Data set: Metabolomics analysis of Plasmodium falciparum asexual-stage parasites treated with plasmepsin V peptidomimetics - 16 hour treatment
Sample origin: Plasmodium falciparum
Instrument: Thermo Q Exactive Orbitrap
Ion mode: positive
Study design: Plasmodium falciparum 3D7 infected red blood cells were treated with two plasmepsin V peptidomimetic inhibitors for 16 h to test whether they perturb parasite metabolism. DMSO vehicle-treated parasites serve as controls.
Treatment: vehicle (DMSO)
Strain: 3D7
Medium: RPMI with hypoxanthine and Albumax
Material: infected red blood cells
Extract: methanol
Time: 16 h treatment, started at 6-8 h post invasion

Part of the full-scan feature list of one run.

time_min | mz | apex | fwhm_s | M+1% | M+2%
13.80 | 336.086 | 6.3e4 | 10 | - | -
13.80 | 738.949 | 4.2e4 | 6 | - | -
13.84 | 230.113 | 3.8e5 | 17 | - | -
13.84 | 263.073 | 1.8e5 | 15 | - | -
13.84 | 432.056 | 4.6e4 | 7 | - | -
13.84 | 249.205 | 4.3e4 | 18 | - | -
13.85 | 572.987 | 5.8e4 | 6 | - | -
13.85 | 125.000 | 5.6e4 | 9 | - | -
13.85 | 175.090 | 4.5e4 | 9 | - | -
13.87 | 362.075 | 3.8e5 | 12 | 15 | -
13.87 | 112.050 | 3.1e5 | 15 | - | -
13.87 | 511.075 | 1.0e5 | 12 | - | -
13.87 | 293.997 | 4.6e4 | 11 | - | -
13.87 | 533.058 | 4.2e4 | 7 | - | -
13.87 | 320.717 | 4.2e4 | 12 | - | -
13.87 | 212.017 | 4.1e4 | 9 | - | -
13.87 | 338.049 | 3.9e4 | 11 | - | -
13.87 | 193.142 | 3.9e4 | 26 | - | -
13.87 | 340.046 | 3.9e4 | 13 | - | -
13.88 | 237.063 | 3.8e5 | 14 | 16 | -
13.88 | 894.002 | 5.0e4 | 5 | - | -
13.88 | 133.049 | 4.4e4 | 11 | - | -
13.92 | 174.087 | 3.1e5 | 22 | - | -
13.92 | 719.056 | 7.8e4 | 17 | - | -
13.92 | 342.264 | 5.6e4 | 10 | - | -
13.92 | 277.730 | 5.0e4 | 9 | - | -
13.93 | 86.060 | 1.5e5 | 5 | - | -
13.93 | 187.060 | 1.0e5 | 14 | - | -
13.93 | 212.078 | 8.6e4 | 13 | - | -
13.93 | 549.031 | 5.7e4 | 10 | - | -
13.93 | 188.825 | 4.6e4 | 15 | - | -
13.93 | 258.154 | 3.6e4 | 6 | - | -
13.95 | 375.223 | 2.4e5 | 15 | 22 | -
13.95 | 262.050 | 6.3e4 | 20 | - | -
13.95 | 186.828 | 5.7e4 | 14 | - | -
13.95 | 707.073 | 4.4e4 | 8 | - | -
13.95 | 446.053 | 4.3e4 | 10 | - | -
13.96 | 240.108 | 9.4e4 | 16 | - | -
13.96 | 100.112 | 9.0e4 | 10 | - | -
13.96 | 734.992 | 7.1e4 | 7 | - | -
13.96 | 186.077 | 5.2e4 | 10 | - | -
13.96 | 179.041 | 5.1e4 | 8 | - | -
13.98 | 713.065 | 3.7e5 | 18 | 12 | 81
13.98 | 711.068 | 3.4e5 | 15 | - | -
13.98 | 85.028 | 1.2e5 | 5 | - | -
13.98 | 351.250 | 7.5e4 | 6 | - | -
13.98 | 456.351 | 6.6e4 | 23 | - | -
13.98 | 723.528 | 6.6e4 | 6 | - | -
13.98 | 289.048 | 6.1e4 | 6 | - | -
13.98 | 358.979 | 5.1e4 | 12 | - | -
14.00 | 717.059 | 1.7e5 | 18 | - | -
14.00 | 260.760 | 6.0e4 | 13 | - | -
14.00 | 285.047 | 5.1e4 | 14 | - | -
14.01 | 733.995 | 3.2e5 | 24 | - | -
14.01 | 114.091 | 8.7e4 | 6 | - | -
14.01 | 739.985 | 7.3e4 | 11 | - | -
14.01 | 302.565 | 6.4e4 | 6 | - | -
14.01 | 732.996 | 5.9e4 | 12 | - | -
14.03 | 247.092 | 3.5e5 | 13 | - | -
14.03 | 198.066 | 1.4e5 | 6 | - | -
14.03 | 198.122 | 1.2e5 | 9 | - | -
14.03 | 330.139 | 1.1e5 | 9 | - | -
14.03 | 97.028 | 1.1e5 | 15 | - | -
14.03 | 730.001 | 1.1e5 | 23 | - | -
14.03 | 100.112 | 9.4e4 | 9 | - | -
14.03 | 212.061 | 8.4e4 | 10 | - | -
14.03 | 340.190 | 8.2e4 | 9 | - | -
14.03 | 251.069 | 6.8e4 | 11 | - | -
14.03 | 340.314 | 6.8e4 | 8 | - | -
14.04 | 412.137 | 2.7e5 | 11 | - | -
14.04 | 709.071 | 1.9e5 | 15 | - | -
14.04 | 161.096 | 1.4e5 | 55 | - | -
14.04 | 251.164 | 1.3e5 | 10 | - | -
14.04 | 262.758 | 7.4e4 | 6 | - | -
14.06 | 731.997 | 2.5e5 | 25 | - | -
14.06 | 132.055 | 2.4e5 | 4 | - | -
14.06 | 754.922 | 1.7e5 | 11 | - | -
14.06 | 737.989 | 1.7e5 | 21 | - | -
14.06 | 775.852 | 1.2e5 | 9 | - | -
14.06 | 171.149 | 1.1e5 | 126 | - | -
14.06 | 773.854 | 8.5e4 | 6 | - | -
14.07 | 735.992 | 2.6e5 | 24 | - | -
14.07 | 351.068 | 1.0e5 | 9 | - | -
14.07 | 336.690 | 4.0e4 | 17 | - | -
14.09 | 756.919 | 1.8e5 | 12 | - | -
14.09 | 114.055 | 1.7e5 | 12 | - | -
14.09 | 235.021 | 1.2e5 | 10 | - | -
14.09 | 413.140 | 5.1e4 | 8 | - | -
14.11 | 258.119 | 2.4e5 | 9 | - | -
14.11 | 118.122 | 1.4e5 | 41 | - | -
14.11 | 343.151 | 1.2e5 | 6 | - | -
14.11 | 479.916 | 1.0e5 | 6 | - | -
14.12 | 132.061 | 3.7e5 | 7 | - | -
14.12 | 85.028 | 3.3e5 | 10 | - | -
14.12 | 127.039 | 3.2e5 | 13 | - | -
14.12 | 227.677 | 2.9e5 | 23 | - | -
14.12 | 162.076 | 2.5e5 | 20 | - | -
14.12 | 132.049 | 2.4e5 | 11 | - | -
14.12 | 268.190 | 2.0e5 | 22 | - | -
14.12 | 752.924 | 1.5e5 | 11 | - | -
14.12 | 285.241 | 1.1e5 | 13 | - | -
14.12 | 132.025 | 6.1e4 | 14 | - | -
14.12 | 302.899 | 4.4e4 | 11 | - | -
14.14 | 312.128 | 4.0e5 | 8 | - | -
14.14 | 277.102 | 2.1e5 | 9 | - | -
14.14 | 244.201 | 1.7e5 | 7 | - | -
14.14 | 386.000 | 1.7e5 | 11 | - | -
14.14 | 423.956 | 1.6e5 | 18 | - | -
14.14 | 405.984 | 1.3e5 | 14 | - | -
14.14 | 133.063 | 1.3e5 | 7 | - | -
14.14 | 280.051 | 4.6e4 | 12 | - | -
14.15 | 170.021 | 1.4e5 | 11 | - | -
14.15 | 90.051 | 7.5e4 | 6 | - | -
14.17 | 181.090 | 2.9e5 | 20 | - | -
14.18 | 300.128 | 2.2e5 | 9 | - | -
14.18 | 233.058 | 2.1e5 | 5 | - | -
14.18 | 766.993 | 1.5e5 | 7 | - | -
14.18 | 645.753 | 7.5e4 | 12 | - | -
14.18 | 615.173 | 7.4e4 | 6 | - | -
14.18 | 85.064 | 4.8e4 | 28 | - | -
14.20 | 358.244 | 2.7e5 | 15 | - | -
14.20 | 729.039 | 2.7e5 | 11 | - | -
14.20 | 179.048 | 2.4e5 | 9 | - | -
14.20 | 691.083 | 1.7e5 | 9 | - | -
14.20 | 653.127 | 1.5e5 | 7 | - | -
14.20 | 569.821 | 1.4e5 | 11 | - | -
14.21 | 815.698 | 1.7e5 | 7 | - | -
14.21 | 810.579 | 1.4e5 | 6 | - | -
14.21 | 400.092 | 7.0e4 | 7 | - | -
14.21 | 199.092 | 6.7e4 | 8 | - | -
14.23 | 87.079 | 3.2e5 | 14 | - | -
14.23 | 291.064 | 1.7e5 | 12 | - | -
14.23 | 92.044 | 6.0e4 | 9 | - | -
14.24 | 114.066 | 3.4e5 | 15 | - | -
14.24 | 114.893 | 1.8e5 | 7 | - | -
14.24 | 571.818 | 1.4e5 | 12 | - | -
14.24 | 439.160 | 8.3e4 | 10 | - | -
14.24 | 422.961 | 7.3e4 | 12 | - | -
14.24 | 114.091 | 6.0e4 | 7 | - | -
14.24 | 300.204 | 5.2e4 | 8 | - | -
14.26 | 195.101 | 2.6e5 | 37 | - | -
14.26 | 497.888 | 1.7e5 | 14 | - | -
14.26 | 115.050 | 7.7e4 | 13 | - | -
14.28 | 495.890 | 2.6e5 | 16 | - | -
14.28 | 212.084 | 1.0e5 | 12 | - | -
14.28 | 134.076 | 8.5e4 | 11 | - | -
14.28 | 357.282 | 8.4e4 | 15 | - | -
14.28 | 87.055 | 6.2e4 | 7 | - | -
14.29 | 184.104 | 3.3e5 | 7 | - | -
14.31 | 184.005 | 1.7e5 | 7 | - | -
14.31 | 366.890 | 6.6e4 | 7 | - | -
14.32 | 184.046 | 2.7e5 | 15 | - | -
14.32 | 185.070 | 1.8e5 | 8 | - | -
14.32 | 343.306 | 1.6e5 | 11 | - | -
14.32 | 90.052 | 7.2e4 | 5 | - | -
14.34 | 206.055 | 2.3e5 | 11 | - | -
14.34 | 340.301 | 1.4e5 | 28 | - | -
14.35 | 184.100 | 3.7e5 | 3 | - | -
14.35 | 681.516 | 3.1e5 | 61 | - | -
14.35 | 98.984 | 2.0e5 | 7 | - | -
14.35 | 157.074 | 1.8e5 | 23 | - | -
14.35 | 121.069 | 1.8e5 | 14 | - | -
14.35 | 158.021 | 1.2e5 | 11 | - | -
14.37 | 367.139 | 1.9e5 | 8 | - | -
14.39 | 86.096 | 1.2e5 | 9 | - | -
14.39 | 456.350 | 1.1e5 | 12 | - | -
14.40 | 302.565 | 1.2e5 | 10 | - | -
14.40 | 130.159 | 4.3e4 | 13 | - | -
14.42 | 110.071 | 3.3e5 | 27 | - | -
14.42 | 262.050 | 3.1e5 | 10 | - | -
14.42 | 124.999 | 2.6e5 | 15 | - | -
14.42 | 270.118 | 2.3e5 | 12 | - | -
14.42 | 227.677 | 2.1e5 | 26 | - | -
14.42 | 177.127 | 1.8e5 | 17 | - | -
14.42 | 422.105 | 1.8e5 | 23 | - | -
14.42 | 179.106 | 1.8e5 | 15 | - | -
14.42 | 196.031 | 1.3e5 | 17 | - | -
14.42 | 190.071 | 1.3e5 | 5 | - | -
14.42 | 237.108 | 1.3e5 | 5 | - | -
14.42 | 697.536 | 1.3e5 | 13 | - | -
14.42 | 472.377 | 9.7e4 | 6 | - | -
14.42 | 384.149 | 5.6e4 | 10 | - | -
14.42 | 173.081 | 4.4e4 | 10 | - | -
14.42 | 158.154 | 3.7e4 | 12 | - | -
14.43 | 94.929 | 3.7e5 | 12 | - | -
14.43 | 259.985 | 1.4e5 | 9 | - | -
14.45 | 97.991 | 9.6e4 | 25 | - | -
14.45 | 640.697 | 8.2e4 | 9 | - | -
14.45 | 815.696 | 6.7e4 | 16 | - | -
14.45 | 139.018 | 4.5e4 | 11 | - | -
14.46 | 263.087 | 1.9e5 | 10 | - | -
14.48 | 189.123 | 8.5e4 | 8 | - | -
14.48 | 738.655 | 6.4e4 | 10 | - | -
14.48 | 497.199 | 3.8e4 | 5 | - | -
14.48 | 378.784 | 3.8e4 | 7 | - | -
14.50 | 234.133 | 2.2e5 | 366 | - | -
14.50 | 184.041 | 1.6e5 | 6 | - | -
14.50 | 209.164 | 1.0e5 | 25 | - | -
14.50 | 194.084 | 8.8e4 | 5 | - | -
14.50 | 342.265 | 7.4e4 | 9 | - | -
